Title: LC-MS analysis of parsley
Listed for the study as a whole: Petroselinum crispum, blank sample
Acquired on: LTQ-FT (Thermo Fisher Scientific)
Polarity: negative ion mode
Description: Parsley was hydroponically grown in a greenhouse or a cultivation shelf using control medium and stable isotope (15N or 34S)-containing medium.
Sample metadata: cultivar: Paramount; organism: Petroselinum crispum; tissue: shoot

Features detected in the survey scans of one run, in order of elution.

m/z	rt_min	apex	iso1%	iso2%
806.256	13.87	4.7e4	-	-
267.072	13.87	3.5e4	-	-
383.083	13.87	2.4e4	-	-
1148.371	13.87	2.1e4	-	-
613.923	13.87	1.9e4	-	-
563.183	13.90	9.4e4	19	-
625.219	13.90	4.4e4	-	-
771.240	13.90	4.3e4	-	-
353.109	13.90	3.0e4	-	-
566.157	13.90	2.6e4	-	-
523.188	13.90	2.3e4	-	-
1107.345	13.93	9.4e4	36	-
813.251	13.93	6.9e4	29	-
601.129	13.93	6.6e4	20	-
945.292	13.93	5.8e4	-	-
857.276	13.93	2.7e4	-	-
711.220	13.93	2.1e4	-	-
653.214	13.93	2.1e4	-	-
211.071	13.93	1.9e4	-	-
845.275	13.93	1.8e4	-	-
535.188	13.93	1.8e4	-	-
637.183	13.96	8.5e4	-	-
769.224	13.96	8.2e4	-	-
841.245	13.96	7.5e4	31	-
947.308	13.96	7.4e4	40	-
517.141	13.96	5.7e4	-	-
1147.339	13.96	5.1e4	-	-
607.172	13.96	4.7e4	-	-
1123.340	13.96	4.7e4	-	-
526.201	13.96	2.8e4	-	-
1104.995	13.96	2.7e4	-	-
547.152	13.96	2.7e4	-	-
690.626	13.96	2.6e4	-	-
480.431	13.96	2.3e4	-	-
838.132	13.99	6.6e4	32	-
581.603	13.99	5.8e4	-	-
650.027	13.99	5.3e4	-	-
737.234	13.99	5.1e4	24	-
649.183	13.99	4.2e4	-	-
473.151	13.99	4.2e4	-	-
480.456	13.99	4.1e4	-	-
871.256	13.99	3.9e4	-	-
1225.372	13.99	3.6e4	-	-
635.203	13.99	3.6e4	-	-
522.088	13.99	3.6e4	-	-
552.524	13.99	3.4e4	-	-
690.649	13.99	3.3e4	-	-
941.260	13.99	2.8e4	-	-
442.022	13.99	2.7e4	-	-
1105.025	13.99	2.5e4	-	-
850.025	13.99	2.5e4	-	-
810.243	13.99	2.3e4	-	-
346.056	13.99	2.2e4	-	-
334.865	13.99	2.0e4	-	-
480.464	13.99	1.9e4	-	-
487.130	13.99	1.9e4	-	-
799.270	13.99	1.9e4	-	-
603.141	14.02	9.1e4	23	-
617.120	14.02	9.0e4	23	-
739.213	14.02	7.0e4	33	-
513.109	14.02	6.9e4	-	-
1014.164	14.02	5.8e4	-	-
675.162	14.02	5.8e4	-	-
581.590	14.02	5.8e4	-	-
497.115	14.02	5.4e4	-	-
309.047	14.02	5.3e4	-	-
912.275	14.02	5.3e4	-	-
644.161	14.02	5.0e4	-	-
981.256	14.02	4.9e4	-	-
437.105	14.02	4.4e4	-	-
957.255	14.02	4.4e4	41	-
690.636	14.02	3.4e4	-	-
633.188	14.02	3.3e4	-	-
397.062	14.02	3.3e4	-	-
1047.286	14.02	2.7e4	-	-
737.198	14.02	2.4e4	-	-
1125.886	14.02	2.4e4	-	-
133.014	14.02	2.3e4	-	-
779.172	14.02	2.3e4	-	-
1343.899	14.02	2.2e4	-	-
443.104	14.02	2.1e4	-	-
867.271	14.02	2.1e4	-	-
561.167	14.02	2.0e4	-	-
431.140	14.02	1.9e4	-	-
409.277	14.02	1.9e4	-	-
572.139	14.02	1.9e4	-	-
659.168	14.02	1.8e4	-	-
901.303	14.02	1.7e4	-	-
482.108	14.05	7.8e4	15	-
471.135	14.05	7.6e4	-	-
261.073	14.05	5.6e4	-	-
613.160	14.05	5.2e4	-	-
650.022	14.05	4.1e4	-	-
950.254	14.05	3.8e4	-	-
926.254	14.05	2.7e4	-	-
568.156	14.05	2.7e4	-	-
777.193	14.05	2.6e4	-	-
748.171	14.05	2.5e4	-	-
427.109	14.05	2.1e4	-	-
581.617	14.08	4.1e4	-	-
650.039	14.08	3.7e4	-	-
526.228	14.08	3.4e4	-	-
736.708	14.08	2.7e4	-	-
613.930	14.08	2.6e4	-	-
637.219	14.08	2.6e4	36	-
526.223	14.08	2.5e4	-	-
690.664	14.08	2.3e4	-	-
783.203	14.08	2.2e4	-	-
552.535	14.08	2.1e4	-	-
648.192	14.13	2.2e4	-	-
203.019	14.17	2.6e4	-	-
645.188	14.21	2.4e4	40	-
379.052	14.24	4.0e4	12	-
809.219	14.28	2.0e4	31	-
374.997	14.36	2.7e4	-	-
707.188	14.40	3.7e4	30	-
387.114	14.40	2.3e4	-	-
445.002	14.48	9.6e4	13	5
787.117	14.48	7.6e4	27	9
649.029	14.48	4.5e4	30	-
749.161	14.48	2.9e4	27	13
851.229	14.48	2.1e4	40	-
581.581	14.48	1.8e4	-	-
1129.232	14.52	2.4e4	40	20
991.144	14.52	1.8e4	43	18
887.250	14.64	6.3e4	36	11
203.020	14.68	7.3e4	-	-
717.112	14.68	2.2e4	27	-
647.204	14.76	2.3e4	28	-
925.207	14.80	1.8e4	37	-
487.130	14.84	2.2e4	25	-
445.120	14.88	5.4e4	16	-
685.183	14.88	3.1e4	31	7
387.114	14.88	2.6e4	-	-
533.172	14.92	3.2e4	25	-
515.125	15.00	4.9e4	21	-
661.183	15.00	2.2e4	28	-
551.183	15.00	2.1e4	29	-
387.114	15.07	3.0e4	-	-
565.047	15.11	1.9e4	21	-
877.208	15.28	1.9e4	38	15
763.117	15.37	9.4e4	26	6
439.076	15.37	5.0e4	14	-
669.059	15.37	2.0e4	20	-
191.020	15.41	6.8e4	8	-
875.250	15.41	4.2e4	32	-
781.189	15.41	3.2e4	31	-
191.019	15.45	7.1e4	7	2
1105.232	15.45	3.1e4	41	16
387.114	15.45	2.8e4	-	-
695.188	15.49	4.1e4	28	8
650.985	15.49	2.4e4	-	-
383.047	15.49	1.9e4	21	-
613.029	15.57	3.1e4	-	-
628.993	15.60	2.2e4	22	10
191.020	15.69	6.2e4	-	-
387.114	15.99	4.1e4	-	-
341.109	15.99	2.5e4	15	-
191.020	16.03	3.2e4	-	-
387.114	16.20	4.6e4	12	-
387.114	17.59	2.6e4	-	-
470.151	18.13	2.4e4	-	-
517.141	18.68	2.3e4	-	-
549.167	20.34	9.3e4	16	3
503.161	20.34	4.7e4	17	2
643.172	20.34	3.5e4	26	5
637.183	20.34	2.1e4	19	4
603.177	20.53	5.9e4	21	-
297.119	20.53	5.0e4	11	-
343.125	20.58	4.7e4	11	-
519.157	20.58	3.8e4	15	-
563.183	20.58	3.5e4	17	-
943.278	20.61	4.3e4	-	-
261.073	20.61	3.1e4	-	-
346.056	20.61	2.5e4	-	-
635.204	20.61	2.0e4	-	-
662.101	20.64	7.0e4	23	-
912.277	20.64	5.4e4	-	-
644.161	20.64	5.0e4	-	-
431.177	20.64	3.8e4	-	-
568.157	20.64	3.3e4	-	-
737.235	20.64	3.2e4	34	-
604.203	20.64	3.1e4	13	-
441.089	20.64	2.8e4	14	-
653.139	20.64	2.1e4	-	-
540.054	20.64	1.9e4	-	-
475.167	20.68	2.5e4	16	-
203.020	20.85	2.1e4	-	-
191.019	20.98	4.1e4	7	2
191.020	20.98	4.1e4	7	2
421.002	20.98	3.8e4	12	7
295.103	21.08	3.4e4	10	-
611.144	22.94	5.4e4	18	8
683.165	24.42	2.4e4	24	9
661.182	24.70	5.3e4	26	5
473.133	25.39	3.3e4	15	5
389.109	25.39	2.0e4	19	-
645.188	25.44	4.9e4	27	5
479.091	25.70	2.7e4	17	8
297.119	25.83	2.0e4	10	-
